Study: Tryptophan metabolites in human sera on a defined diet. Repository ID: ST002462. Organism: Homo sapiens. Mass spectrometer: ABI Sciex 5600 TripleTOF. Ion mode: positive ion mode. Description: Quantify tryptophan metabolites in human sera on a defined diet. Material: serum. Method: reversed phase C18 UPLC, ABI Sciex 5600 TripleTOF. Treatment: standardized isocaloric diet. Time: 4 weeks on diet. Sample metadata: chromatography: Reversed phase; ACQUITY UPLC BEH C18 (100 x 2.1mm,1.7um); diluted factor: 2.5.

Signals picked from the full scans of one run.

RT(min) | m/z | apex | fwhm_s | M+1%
4.76 | 371.147 | 1.8e2 | 23 | -
4.76 | 144.080 | 1.5e2 | 12 | -
4.76 | 262.891 | 1.2e2 | 16 | -
4.76 | 202.971 | 1.1e2 | 46 | -
4.76 | 241.912 | 9.2e1 | 28 | -
4.76 | 129.984 | 9.2e1 | 34 | -
4.76 | 179.088 | 8.6e1 | 23 | -
4.76 | 96.668 | 8.3e1 | 30 | -
4.79 | 158.133 | 1.1e3 | 16 | -
4.79 | 234.010 | 6.2e2 | 11 | -
4.79 | 77.044 | 5.7e2 | 9 | -
4.79 | 141.105 | 3.6e2 | 9 | -
4.79 | 95.093 | 2.9e2 | 9 | -
4.79 | 341.135 | 1.9e2 | 30 | -
4.79 | 159.132 | 9.8e1 | 16 | -
4.79 | 150.144 | 7.3e1 | 25 | -
4.87 | 158.170 | 8.8e1 | 32 | -
4.91 | 186.078 | 1.1e3 | 94 | -
4.91 | 124.976 | 9.9e2 | 60 | -
4.91 | 353.360 | 9.4e2 | 11 | -
4.91 | 145.944 | 8.6e2 | 152 | -
4.91 | 195.933 | 7.8e2 | 30 | 13
4.91 | 391.336 | 5.5e2 | 9 | -
4.91 | 186.976 | 5.4e2 | 172 | -
4.91 | 100.965 | 5.3e2 | 16 | -
4.91 | 220.137 | 5.2e2 | 9 | -
4.91 | 208.967 | 5.0e2 | 30 | -
4.91 | 241.279 | 4.3e2 | 16 | -
4.91 | 219.201 | 3.6e2 | 18 | -
4.91 | 84.051 | 3.5e2 | 9 | -
4.91 | 91.061 | 3.3e2 | 11 | -
4.91 | 94.973 | 3.1e2 | 28 | -
4.91 | 157.983 | 3.1e2 | 21 | -
4.91 | 126.971 | 2.9e2 | 21 | -
4.91 | 175.995 | 2.8e2 | 9 | -
4.91 | 279.191 | 2.6e2 | 11 | -
4.91 | 122.977 | 2.5e2 | 9 | -
4.91 | 126.067 | 2.1e2 | 9 | -
4.91 | 147.128 | 2.0e2 | 16 | -
4.91 | 223.119 | 2.0e2 | 14 | -
4.91 | 313.181 | 1.9e2 | 30 | -
4.91 | 297.292 | 1.8e2 | 14 | -
4.91 | 137.074 | 1.8e2 | 11 | -
4.91 | 144.080 | 1.8e2 | 9 | -
4.91 | 115.097 | 1.8e2 | 7 | -
4.91 | 157.101 | 1.7e2 | 7 | -
4.91 | 358.245 | 1.7e2 | 23 | -
4.91 | 133.943 | 1.7e2 | 18 | -
4.91 | 219.921 | 1.5e2 | 34 | -
4.91 | 111.974 | 1.4e2 | 9 | -
4.91 | 270.309 | 1.3e2 | 23 | -
4.91 | 158.019 | 1.3e2 | 16 | -
4.91 | 135.058 | 1.3e2 | 25 | -
4.91 | 99.956 | 1.3e2 | 25 | -
4.91 | 218.952 | 1.2e2 | 16 | -
4.91 | 268.136 | 1.1e2 | 21 | -
4.91 | 116.937 | 9.8e1 | 32 | -
4.91 | 384.348 | 9.6e1 | 23 | -
4.91 | 81.024 | 8.9e1 | 21 | -
4.91 | 196.906 | 6.9e1 | 28 | -
4.91 | 136.125 | 6.7e1 | 11 | -
4.91 | 100.119 | 6.6e1 | 9 | -
4.91 | 83.946 | 6.0e1 | 16 | -
4.95 | 163.957 | 1.4e2 | 9 | -
4.95 | 179.125 | 1.3e2 | 25 | -
4.95 | 119.967 | 1.2e2 | 14 | -
4.95 | 113.117 | 1.2e2 | 126 | -
4.95 | 141.997 | 1.0e2 | 21 | -
4.95 | 215.997 | 9.9e1 | 9 | -
4.95 | 143.950 | 9.0e1 | 16 | -
4.99 | 169.103 | 1.1e3 | 14 | -
4.99 | 123.091 | 7.6e2 | 7 | -
4.99 | 151.090 | 6.3e2 | 14 | -
4.99 | 95.093 | 2.7e2 | 9 | -
5.02 | 126.982 | 2.4e2 | 25 | -
5.02 | 132.975 | 9.3e1 | 67 | -
5.06 | 101.068 | 1.7e2 | 30 | -
5.06 | 148.054 | 1.2e2 | 9 | -
5.06 | 75.950 | 7.0e1 | 83 | -
5.06 | 186.006 | 6.8e1 | 16 | -
5.06 | 221.137 | 6.7e1 | 30 | -
5.06 | 74.065 | 6.1e1 | 67 | -
5.10 | 129.067 | 3.2e2 | 21 | -
5.10 | 111.054 | 3.1e2 | 16 | -
5.10 | 236.194 | 1.7e2 | 53 | -
5.10 | 245.920 | 1.6e2 | 44 | -
5.10 | 253.208 | 1.5e2 | 16 | -
5.10 | 182.103 | 1.4e2 | 18 | -
5.10 | 141.083 | 1.3e2 | 34 | -
5.10 | 163.091 | 1.2e2 | 14 | -
5.10 | 154.103 | 1.1e2 | 23 | -
5.10 | 185.005 | 1.0e2 | 16 | -
5.10 | 201.031 | 1.0e2 | 21 | -
5.10 | 148.950 | 9.5e1 | 41 | -
5.10 | 125.070 | 9.5e1 | 12 | -
5.14 | 166.103 | 4.6e2 | 16 | -
5.14 | 55.012 | 2.7e2 | 41 | -
5.14 | 86.103 | 2.7e2 | 14 | -
5.14 | 175.133 | 1.5e2 | 16 | -
5.22 | 156.119 | 2.9e2 | 14 | -
5.22 | 265.139 | 1.2e2 | 18 | -
5.22 | 155.096 | 1.2e2 | 28 | -
5.25 | 215.149 | 5.6e2 | 16 | 25
5.25 | 128.963 | 5.4e2 | 46 | -
5.25 | 123.066 | 3.6e2 | 21 | -
5.25 | 156.982 | 3.4e2 | 175 | -
5.25 | 203.075 | 3.3e2 | 9 | -
5.25 | 341.136 | 3.2e2 | 14 | -
5.25 | 234.008 | 2.7e2 | 11 | -
5.25 | 283.148 | 2.5e2 | 18 | -
5.25 | 351.349 | 2.4e2 | 18 | -
5.25 | 201.133 | 2.4e2 | 14 | -
5.25 | 262.886 | 2.3e2 | 11 | -
5.25 | 235.195 | 2.3e2 | 23 | -
5.25 | 234.115 | 2.1e2 | 41 | -
5.25 | 392.336 | 2.0e2 | 18 | -
5.25 | 187.081 | 2.0e2 | 14 | -
5.25 | 139.088 | 1.9e2 | 14 | -
5.25 | 83.056 | 1.8e2 | 37 | -
5.25 | 413.320 | 1.7e2 | 14 | -
5.25 | 119.097 | 1.5e2 | 11 | -
5.25 | 212.149 | 1.4e2 | 21 | -
5.25 | 271.295 | 1.4e2 | 57 | -
5.25 | 108.055 | 1.4e2 | 9 | -
5.25 | 184.906 | 1.3e2 | 7 | -
5.25 | 122.975 | 1.2e2 | 85 | -
5.25 | 85.035 | 9.8e1 | 46 | -
5.25 | 131.130 | 9.5e1 | 138 | -
5.25 | 138.106 | 9.3e1 | 14 | -
5.25 | 202.974 | 9.0e1 | 32 | -
5.25 | 188.959 | 8.7e1 | 14 | -
5.25 | 139.052 | 8.4e1 | 30 | -
5.25 | 121.112 | 8.3e1 | 44 | -
5.25 | 131.964 | 7.7e1 | 23 | -
5.25 | 201.981 | 6.7e1 | 18 | -
5.29 | 183.121 | 6.8e2 | 11 | -
5.29 | 241.131 | 4.5e2 | 7 | -
5.29 | 225.139 | 3.1e2 | 25 | -
5.29 | 138.001 | 1.3e2 | 23 | -
5.29 | 179.125 | 1.2e2 | 18 | -
5.29 | 193.104 | 7.3e1 | 18 | -
5.33 | 207.162 | 5.7e1 | 14 | -
5.37 | 97.962 | 1.4e2 | 30 | -
5.41 | 169.104 | 1.1e3 | 7 | -
5.41 | 182.099 | 9.9e2 | 9 | -
5.41 | 141.106 | 8.8e2 | 14 | -
5.41 | 151.091 | 7.6e2 | 12 | -
5.41 | 95.093 | 5.8e2 | 9 | -
5.41 | 142.101 | 5.7e2 | 9 | -
5.41 | 86.103 | 5.3e2 | 9 | -
5.41 | 132.115 | 4.9e2 | 9 | -
5.41 | 145.064 | 4.8e2 | 11 | -
5.41 | 126.977 | 4.1e2 | 149 | -
5.41 | 267.212 | 3.6e2 | 14 | -
5.41 | 243.151 | 3.5e2 | 16 | -
5.41 | 105.079 | 3.4e2 | 9 | -
5.41 | 124.097 | 3.3e2 | 11 | -
5.41 | 219.199 | 3.2e2 | 103 | -
5.41 | 372.143 | 3.2e2 | 14 | -
5.41 | 213.135 | 3.1e2 | 21 | -
5.41 | 170.107 | 2.9e2 | 21 | -
5.41 | 81.076 | 2.2e2 | 14 | -
5.41 | 232.180 | 2.2e2 | 11 | -
5.41 | 212.904 | 2.1e2 | 9 | -
5.41 | 253.211 | 1.9e2 | 9 | -
5.41 | 172.995 | 1.5e2 | 23 | -
5.41 | 200.094 | 1.4e2 | 28 | -
5.41 | 138.068 | 1.4e2 | 11 | -
5.41 | 179.092 | 1.3e2 | 18 | -
5.41 | 185.140 | 1.3e2 | 16 | -
5.41 | 312.277 | 1.3e2 | 14 | -
5.41 | 177.110 | 1.2e2 | 11 | -
5.41 | 93.078 | 1.1e2 | 39 | -
5.41 | 127.988 | 1.0e2 | 11 | -
5.41 | 133.115 | 8.7e1 | 18 | -
5.41 | 135.131 | 8.3e1 | 23 | -
5.41 | 77.044 | 8.0e1 | 23 | -
5.41 | 124.051 | 7.0e1 | 18 | -
5.45 | 175.092 | 2.4e2 | 14 | -
5.45 | 185.111 | 1.1e2 | 18 | -
5.45 | 85.001 | 8.0e1 | 64 | -
5.45 | 68.998 | 5.4e1 | 39 | -
5.48 | 116.983 | 2.3e2 | 11 | -
5.48 | 202.128 | 1.4e2 | 28 | -
5.48 | 121.077 | 1.3e2 | 11 | -
5.48 | 371.363 | 1.3e2 | 30 | -
5.48 | 99.958 | 1.3e2 | 14 | -
5.48 | 241.912 | 1.2e2 | 21 | -
5.48 | 367.347 | 1.2e2 | 11 | -
5.48 | 83.946 | 8.6e1 | 41 | -
5.48 | 273.199 | 7.8e1 | 32 | -
5.48 | 213.945 | 6.9e1 | 14 | -
5.48 | 318.226 | 5.6e1 | 21 | -
5.48 | 115.095 | 5.5e1 | 14 | -
5.52 | 128.120 | 1.8e2 | 14 | -
5.52 | 196.117 | 1.7e2 | 23 | -
5.52 | 262.887 | 9.2e1 | 14 | -
5.52 | 355.115 | 8.9e1 | 16 | -
5.52 | 111.973 | 8.5e1 | 76 | -
5.52 | 79.005 | 7.8e1 | 64 | -
